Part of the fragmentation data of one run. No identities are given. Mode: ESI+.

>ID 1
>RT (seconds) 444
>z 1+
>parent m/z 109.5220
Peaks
#1 72.9378 | 23
#2 77.0017 | 28
#3 77.9994 | 800
#4 86.0070 | 27
#5 87.0046 | 1000

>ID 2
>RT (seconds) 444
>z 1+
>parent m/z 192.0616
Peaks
#1 82.0143 | 65
#2 86.9933 | 38
#3 100.0249 | 72
#4 110.0091 | 241
#5 123.9647 | 91
#6 128.0195 | 1000
#7 146.0299 | 117
#8 151.0353 | 74
#9 168.9400 | 74
#10 169.0347 | 94

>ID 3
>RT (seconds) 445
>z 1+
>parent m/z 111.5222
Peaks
#1 56.9655 | 68
#2 60.0451 | 48
#3 78.9996 | 145
#4 79.0186 | 59
#5 79.9974 | 135
#6 88.0048 | 1000
#7 89.0026 | 610
#8 97.0100 | 138
#9 98.0078 | 94

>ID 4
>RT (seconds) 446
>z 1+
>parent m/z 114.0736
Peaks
#1 62.0246 | 32
#2 71.0297 | 45
#3 72.9378 | 47
#4 73.0475 | 1000
#5 75.0266 | 27
#6 91.0012 | 29
#7 91.0579 | 772
#8 114.0738 | 65

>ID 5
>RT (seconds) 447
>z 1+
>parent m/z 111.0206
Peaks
#1 56.9655 | 48
#2 60.0450 | 28
#3 78.9996 | 219
#4 79.0185 | 67
#5 88.0048 | 1000
#6 97.0100 | 126

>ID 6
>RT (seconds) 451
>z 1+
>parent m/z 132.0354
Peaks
#1 73.0474 | 146
#2 78.9995 | 127
#3 79.0184 | 130
#4 88.0048 | 1000
#5 89.0025 | 718
#6 91.0579 | 211
#7 97.0099 | 168
#8 99.0037 | 233
#9 115.9643 | 131
#10 122.0195 | 710

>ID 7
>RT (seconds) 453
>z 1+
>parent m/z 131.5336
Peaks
#1 73.0475 | 62
#2 78.9996 | 141
#3 79.0185 | 101
#4 88.0048 | 1000
#5 91.0579 | 94
#6 97.0102 | 151
#7 99.0037 | 90
#8 111.0206 | 37
#9 115.9644 | 112
#10 122.0196 | 264

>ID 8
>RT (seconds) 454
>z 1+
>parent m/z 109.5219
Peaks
#1 72.9377 | 22
#2 74.9981 | 21
#3 77.0017 | 32
#4 77.9994 | 827
#5 86.0068 | 23
#6 87.0046 | 1000

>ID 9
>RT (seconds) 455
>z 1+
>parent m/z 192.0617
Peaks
#1 82.0143 | 78
#2 86.9932 | 48
#3 100.0246 | 58
#4 110.0091 | 341
#5 123.9646 | 65
#6 128.0195 | 1000
#7 146.0297 | 119
#8 151.0351 | 93
#9 168.9400 | 63
#10 169.0347 | 77

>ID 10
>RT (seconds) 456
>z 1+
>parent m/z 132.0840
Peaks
#1 73.0474 | 177
#2 78.9997 | 149
#3 79.9973 | 91
#4 88.0048 | 760
#5 89.0025 | 1000
#6 91.0579 | 246
#7 99.0037 | 348
#8 115.9642 | 140
#9 117.9598 | 101
#10 122.0195 | 853

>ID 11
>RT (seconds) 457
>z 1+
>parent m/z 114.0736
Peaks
#1 62.0245 | 23
#2 71.0297 | 37
#3 72.9379 | 38
#4 73.0475 | 1000
#5 75.0266 | 21
#6 91.0579 | 721
#7 114.0737 | 34

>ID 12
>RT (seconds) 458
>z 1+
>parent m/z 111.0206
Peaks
#1 56.9655 | 53
#2 60.0451 | 26
#3 77.9993 | 20
#4 78.9995 | 204
#5 79.0185 | 51
#6 88.0048 | 1000
#7 97.0100 | 119

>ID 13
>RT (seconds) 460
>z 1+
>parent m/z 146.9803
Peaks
#1 64.0059 | 50
#2 64.9279 | 139
#3 105.9543 | 166
#4 106.0045 | 74
#5 123.9646 | 1000
#6 124.0151 | 980
#7 146.9804 | 113

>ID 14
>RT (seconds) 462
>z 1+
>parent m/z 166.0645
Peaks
#1 84.0118 | 306
#2 85.9460 | 63
#3 102.0222 | 617
#4 106.0896 | 58
#5 119.8951 | 59
#6 120.0326 | 174
#7 125.0376 | 94
#8 142.9669 | 1000
#9 148.0183 | 163

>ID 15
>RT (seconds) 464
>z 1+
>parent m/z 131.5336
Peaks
#1 73.0474 | 62
#2 78.9995 | 147
#3 79.0185 | 62
#4 88.0049 | 1000
#5 91.0579 | 62
#6 97.0102 | 170
#7 99.0037 | 115
#8 111.0208 | 59
#9 115.9644 | 113
#10 122.0196 | 264

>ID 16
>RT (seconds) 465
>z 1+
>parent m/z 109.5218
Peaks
#1 68.9942 | 20
#2 77.0018 | 21
#3 77.9994 | 742
#4 86.0070 | 38
#5 87.0046 | 1000

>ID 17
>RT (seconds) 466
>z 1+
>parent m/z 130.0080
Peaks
#1 60.0319 | 34
#2 60.9871 | 57
#3 78.9976 | 417
#4 85.0075 | 82
#5 97.0081 | 1000
#6 102.0133 | 118
#7 120.0239 | 433
#8 130.0083 | 142

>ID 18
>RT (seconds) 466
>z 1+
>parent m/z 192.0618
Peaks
#1 68.9828 | 39
#2 82.0144 | 60
#3 86.9931 | 36
#4 100.0247 | 71
#5 110.0091 | 310
#6 123.9646 | 58
#7 128.0195 | 1000
#8 146.0301 | 101
#9 151.0353 | 76
#10 169.0349 | 84

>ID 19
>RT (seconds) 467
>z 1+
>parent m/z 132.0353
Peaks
#1 73.0475 | 129
#2 78.9996 | 113
#3 79.0185 | 137
#4 88.0048 | 1000
#5 89.0025 | 588
#6 91.0579 | 157
#7 97.0101 | 191
#8 98.0078 | 101
#9 99.0037 | 244
#10 122.0195 | 620

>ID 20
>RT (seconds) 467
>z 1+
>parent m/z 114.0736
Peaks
#1 62.0246 | 31
#2 71.0297 | 53
#3 72.9378 | 35
#4 73.0474 | 1000
#5 91.0579 | 652
#6 114.0737 | 41

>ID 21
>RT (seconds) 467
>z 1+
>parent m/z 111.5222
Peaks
#1 56.9655 | 68
#2 60.0450 | 34
#3 78.9996 | 243
#4 79.0184 | 48
#5 79.9973 | 164
#6 80.0351 | 24
#7 88.0048 | 1000
#8 89.0025 | 625
#9 97.0099 | 130
#10 98.0078 | 93

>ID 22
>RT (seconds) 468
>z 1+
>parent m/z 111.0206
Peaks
#1 56.9655 | 38
#2 60.0451 | 32
#3 78.9996 | 194
#4 79.0185 | 64
#5 88.0048 | 1000
#6 97.0100 | 91

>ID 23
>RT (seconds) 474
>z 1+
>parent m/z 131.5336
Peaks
#1 73.0474 | 94
#2 78.9996 | 100
#3 79.0186 | 51
#4 88.0048 | 1000
#5 91.0579 | 90
#6 97.0103 | 147
#7 99.0039 | 72
#8 111.0207 | 51
#9 115.9644 | 105
#10 122.0196 | 196

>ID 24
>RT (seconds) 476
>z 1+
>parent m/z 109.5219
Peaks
#1 77.9994 | 389
#2 86.0069 | 32
#3 87.0046 | 1000
#4 96.0098 | 42

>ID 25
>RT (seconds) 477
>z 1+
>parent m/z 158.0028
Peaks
#1 63.0028 | 24
#2 78.9976 | 131
#3 97.0081 | 222
#4 106.9924 | 757
#5 115.9644 | 44
#6 116.9677 | 22
#7 116.9766 | 38
#8 125.0028 | 1000
#9 130.0082 | 50
#10 158.0029 | 62

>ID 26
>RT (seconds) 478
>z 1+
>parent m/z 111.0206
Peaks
#1 56.9655 | 51
#2 60.0451 | 36
#3 78.9996 | 203
#4 79.0185 | 53
#5 88.0048 | 1000
#6 97.0101 | 136

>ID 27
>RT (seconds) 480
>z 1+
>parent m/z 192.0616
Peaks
#1 110.0091 | 56
#2 128.0195 | 176
#3 146.0601 | 1000
#4 174.0551 | 111

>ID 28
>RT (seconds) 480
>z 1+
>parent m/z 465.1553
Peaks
#1 145.0078 | 355
#2 163.0178 | 270
#3 169.0072 | 319
#4 187.0180 | 383
#5 243.0805 | 367
#6 247.0394 | 541
#7 259.0392 | 301
#8 301.1255 | 475
#9 303.1020 | 593
#10 303.1314 | 1000

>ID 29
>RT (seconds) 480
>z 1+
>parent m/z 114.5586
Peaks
#1 62.0245 | 67
#2 69.0705 | 28
#3 71.0297 | 142
#4 73.0474 | 1000
#5 74.0470 | 125
#6 74.0508 | 77
#7 91.0579 | 778
#8 92.0576 | 72
#9 92.0612 | 53

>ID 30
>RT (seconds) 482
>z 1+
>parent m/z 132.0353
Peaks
#1 73.0475 | 160
#2 78.9995 | 248
#3 79.9973 | 119
#4 88.0048 | 1000
#5 89.0025 | 701
#6 91.0578 | 232
#7 97.0099 | 139
#8 99.0037 | 183
#9 115.9645 | 137
#10 122.0195 | 579

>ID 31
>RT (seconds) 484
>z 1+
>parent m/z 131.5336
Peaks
#1 73.0476 | 33
#2 78.9996 | 106
#3 79.0185 | 108
#4 88.0048 | 1000
#5 91.0580 | 53
#6 97.0100 | 180
#7 99.0037 | 77
#8 111.0207 | 38
#9 115.9645 | 105
#10 122.0194 | 180

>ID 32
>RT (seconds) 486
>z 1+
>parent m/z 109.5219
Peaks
#1 68.9942 | 29
#2 72.9378 | 23
#3 77.0017 | 24
#4 77.9994 | 814
#5 86.0070 | 24
#6 87.0046 | 1000

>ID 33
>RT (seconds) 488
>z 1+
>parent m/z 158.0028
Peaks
#1 78.9976 | 115
#2 97.0081 | 182
#3 106.9923 | 716
#4 115.9642 | 80
#5 116.9624 | 25
#6 116.9677 | 56
#7 125.0028 | 1000
#8 130.0079 | 36
#9 148.0188 | 36
#10 158.0030 | 47

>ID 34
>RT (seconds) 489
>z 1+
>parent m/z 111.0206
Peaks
#1 56.9655 | 40
#2 60.0452 | 20
#3 78.9996 | 198
#4 79.0185 | 58
#5 88.0048 | 1000
#6 97.0101 | 121

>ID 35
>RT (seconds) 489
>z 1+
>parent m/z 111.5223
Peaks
#1 56.9655 | 47
#2 60.0451 | 35
#3 70.0133 | 38
#4 78.9996 | 315
#5 79.0184 | 66
#6 79.9974 | 155
#7 88.0049 | 1000
#8 89.0025 | 645
#9 97.0100 | 112
#10 98.0078 | 78

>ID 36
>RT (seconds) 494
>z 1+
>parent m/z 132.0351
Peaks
#1 73.0475 | 112
#2 78.9997 | 108
#3 79.9975 | 126
#4 88.0048 | 1000
#5 89.0026 | 788
#6 91.0580 | 153
#7 97.0101 | 153
#8 99.0038 | 166
#9 115.9646 | 107
#10 122.0195 | 470

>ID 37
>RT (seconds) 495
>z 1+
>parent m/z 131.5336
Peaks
#1 73.0474 | 48
#2 78.9996 | 145
#3 79.0185 | 91
#4 88.0048 | 1000
#5 91.0578 | 47
#6 97.0102 | 168
#7 99.0037 | 80
#8 115.9644 | 129
#9 116.9720 | 46
#10 122.0195 | 182

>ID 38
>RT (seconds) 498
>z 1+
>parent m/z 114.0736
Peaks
#1 62.0246 | 35
#2 71.0298 | 65
#3 72.9378 | 53
#4 73.0475 | 1000
#5 75.0267 | 22
#6 81.9964 | 22
#7 91.0014 | 48
#8 91.0579 | 726
#9 114.0738 | 36

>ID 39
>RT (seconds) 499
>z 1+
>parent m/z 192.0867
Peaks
#1 71.0862 | 72
#2 82.0144 | 70
#3 100.0246 | 62
#4 110.0091 | 326
#5 123.9645 | 57
#6 128.0195 | 1000
#7 143.0188 | 112
#8 146.0299 | 113
#9 151.0353 | 97
#10 169.0345 | 70

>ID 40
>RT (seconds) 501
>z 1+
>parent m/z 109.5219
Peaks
#1 74.9983 | 27
#2 77.0018 | 30
#3 77.9994 | 688
#4 86.0070 | 32
#5 87.0046 | 1000

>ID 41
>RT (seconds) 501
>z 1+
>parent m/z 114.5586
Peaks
#1 62.0246 | 148
#2 71.0298 | 371
#3 73.0475 | 922
#4 74.0470 | 110
#5 74.0508 | 81
#6 74.0532 | 29
#7 74.9565 | 31
#8 91.0579 | 1000
#9 92.0574 | 134
#10 92.0611 | 75

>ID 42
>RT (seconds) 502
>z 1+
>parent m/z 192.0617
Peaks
#1 71.0860 | 48
#2 82.0143 | 71
#3 100.0247 | 76
#4 110.0090 | 299
#5 123.9644 | 54
#6 128.0195 | 1000
#7 143.0190 | 89
#8 146.0298 | 115
#9 151.0354 | 88
#10 169.0343 | 66

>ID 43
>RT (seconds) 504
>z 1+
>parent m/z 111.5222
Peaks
#1 56.9654 | 55
#2 60.0449 | 32
#3 78.9995 | 304
#4 79.0183 | 70
#5 79.9973 | 198
#6 80.0349 | 32
#7 88.0048 | 1000
#8 89.0025 | 710
#9 97.0099 | 73
#10 98.0077 | 96

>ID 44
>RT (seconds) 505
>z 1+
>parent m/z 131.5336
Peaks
#1 73.0474 | 40
#2 78.9995 | 108
#3 79.0186 | 73
#4 88.0048 | 1000
#5 97.0101 | 123
#6 99.0037 | 54
#7 111.0205 | 48
#8 115.9644 | 105
#9 116.9722 | 39
#10 122.0195 | 141

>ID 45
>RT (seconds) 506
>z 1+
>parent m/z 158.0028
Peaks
#1 78.9976 | 127
#2 97.0081 | 159
#3 106.9923 | 747
#4 115.9643 | 60
#5 116.9622 | 28
#6 116.9676 | 64
#7 125.0027 | 1000
#8 130.0082 | 54
#9 148.0185 | 65
#10 158.0029 | 53

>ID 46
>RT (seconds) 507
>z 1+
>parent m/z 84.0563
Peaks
#1 56.0502 | 188
#2 84.0562 | 1000

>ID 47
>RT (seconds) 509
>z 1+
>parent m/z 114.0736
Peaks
#1 62.0246 | 43
#2 71.0297 | 162
#3 72.9377 | 71
#4 73.0474 | 979
#5 75.0266 | 30
#6 90.9483 | 32
#7 91.0012 | 68
#8 91.0579 | 1000
#9 114.0736 | 101

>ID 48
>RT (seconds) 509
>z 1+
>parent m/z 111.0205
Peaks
#1 56.9655 | 29
#2 60.0451 | 30
#3 78.9996 | 199
#4 79.0185 | 59
#5 88.0048 | 1000
#6 97.0100 | 123

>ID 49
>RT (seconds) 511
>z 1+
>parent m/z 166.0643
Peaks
#1 84.0118 | 394
#2 101.0255 | 70
#3 102.0223 | 1000
#4 120.0327 | 219
#5 124.0753 | 56
#6 124.9567 | 81
#7 125.0378 | 113
#8 142.9668 | 826
#9 143.0488 | 98
#10 148.0186 | 217

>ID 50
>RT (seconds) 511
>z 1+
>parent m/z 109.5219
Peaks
#1 74.9982 | 31
#2 77.9994 | 798
#3 86.0069 | 27
#4 87.0046 | 1000

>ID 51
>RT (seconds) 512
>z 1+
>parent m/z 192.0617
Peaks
#1 82.0143 | 70
#2 86.9933 | 46
#3 100.0247 | 61
#4 110.0090 | 294
#5 123.9644 | 57
#6 128.0194 | 1000
#7 146.0298 | 109
#8 151.0351 | 95
#9 168.9400 | 48
#10 169.0349 | 71

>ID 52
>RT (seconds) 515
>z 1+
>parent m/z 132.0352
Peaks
#1 78.9995 | 129
#2 79.0185 | 79
#3 79.9972 | 105
#4 88.0048 | 1000
#5 89.0025 | 715
#6 97.0102 | 163
#7 98.0076 | 105
#8 99.0036 | 161
#9 115.9646 | 162
#10 122.0194 | 459

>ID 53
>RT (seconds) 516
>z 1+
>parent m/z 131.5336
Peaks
#1 78.9996 | 135
#2 79.0184 | 42
#3 88.0048 | 1000
#4 97.0101 | 164
#5 99.0038 | 67
#6 107.9508 | 25
#7 111.0205 | 46
#8 115.9643 | 108
#9 116.9724 | 25
#10 122.0195 | 181

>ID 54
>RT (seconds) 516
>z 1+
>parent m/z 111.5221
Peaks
#1 56.9654 | 49
#2 60.0450 | 24
#3 78.9996 | 193
#4 79.0183 | 40
#5 79.9973 | 170
#6 88.0048 | 1000
#7 89.0025 | 566
#8 97.0100 | 100
#9 98.0078 | 47

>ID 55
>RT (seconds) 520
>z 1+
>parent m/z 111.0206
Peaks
#1 56.9654 | 47
#2 60.0450 | 34
#3 70.0132 | 25
#4 78.9995 | 237
#5 79.0184 | 42
#6 88.0048 | 1000
#7 97.0099 | 93

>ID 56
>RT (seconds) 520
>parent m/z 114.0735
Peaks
#1 62.0245 | 214
#2 69.0704 | 34
#3 71.0297 | 422
#4 72.9377 | 167
#5 73.0474 | 601
#6 81.9962 | 69
#7 91.0011 | 208
#8 91.0579 | 1000
#9 96.0810 | 62
#10 100.0061 | 41

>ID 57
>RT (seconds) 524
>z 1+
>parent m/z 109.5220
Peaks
#1 72.9378 | 24
#2 74.9982 | 46
#3 77.9994 | 771
#4 86.0071 | 36
#5 87.0046 | 1000

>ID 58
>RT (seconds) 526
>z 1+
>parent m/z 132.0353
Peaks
#1 78.9995 | 106
#2 79.0183 | 82
#3 88.0048 | 1000
#4 89.0025 | 638
#5 97.0099 | 78
#6 98.0075 | 110
#7 99.0036 | 144
#8 115.9644 | 128
#9 117.9597 | 98
#10 122.0195 | 335

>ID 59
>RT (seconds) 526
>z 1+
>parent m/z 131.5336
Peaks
#1 78.9996 | 131
#2 79.0185 | 83
#3 88.0048 | 1000
#4 97.0101 | 173
#5 99.0037 | 71
#6 104.0089 | 22
#7 111.0209 | 51
#8 115.9644 | 127
#9 116.9725 | 28
#10 122.0195 | 152

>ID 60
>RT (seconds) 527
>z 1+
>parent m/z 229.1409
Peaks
#1 105.9354 | 59
#2 128.9510 | 91
#3 135.9458 | 45
#4 163.9402 | 285
#5 164.9425 | 152
#6 181.9513 | 97
#7 182.9528 | 80
#8 186.9564 | 73
#9 187.9595 | 153
#10 229.1412 | 1000

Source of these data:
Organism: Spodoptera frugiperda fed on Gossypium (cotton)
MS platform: Q Exactive
Preparation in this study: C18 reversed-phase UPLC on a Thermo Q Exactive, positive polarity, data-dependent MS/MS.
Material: larval faeces
Method: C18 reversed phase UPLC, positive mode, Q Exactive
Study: Massive Cotton pos gutcontent faeces
Accession: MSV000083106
